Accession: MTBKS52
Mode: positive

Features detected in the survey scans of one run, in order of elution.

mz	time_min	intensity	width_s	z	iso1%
241.882	8.19	2.3e1	7	-	-
119.051	8.19	6.1e0	4	-	-
128.959	8.20	5.1e1	4	-	-
143.964	8.20	2.0e1	8	-	-
169.975	8.20	1.4e1	4	-	-
223.967	8.20	6.1e0	4	-	-
110.018	8.21	5.0e1	4	-	-
112.017	8.22	8.7e1	42	-	-
201.011	8.23	2.1e1	9	-	-
102.023	8.23	1.4e1	6	-	-
130.003	8.24	1.4e1	4	-	-
199.982	8.24	1.4e1	6	-	-
115.970	8.24	1.3e1	3	-	-
153.970	8.24	1.4e1	7	-	-
147.973	8.24	8.1e0	4	-	-
142.958	8.25	9.1e0	5	-	-
141.964	8.27	7.2e1	6	-	-
241.888	8.28	2.8e1	4	-	-
111.515	8.30	1.7e1	6	-	-
100.014	8.30	7.0e0	6	-	-
102.501	8.30	4.9e0	4	-	-
110.021	8.30	5.8e1	20	-	-
149.952	8.30	1.8e1	3	-	-
101.088	8.30	5.1e0	3	-	-
116.982	8.30	4.1e0	3	-	-
113.966	8.31	4.6e1	6	-	-
101.062	8.31	8.4e0	4	-	-
241.879	8.32	2.6e1	5	-	-
145.952	8.32	1.4e1	5	-	-
457.725	8.32	3.0e0	6	-	-
184.987	8.33	4.5e1	8	-	-
100.523	8.33	1.3e1	5	-	-
117.952	8.33	1.1e1	6	-	-
257.914	8.33	3.0e0	6	-	-
128.961	8.34	5.2e1	8	-	-
156.979	8.34	2.4e1	4	-	-
153.951	8.35	5.9e0	6	-	-
109.521	8.35	3.1e0	6	-	-
141.012	8.36	1.2e1	4	-	-
275.885	8.36	1.2e1	4	-	-
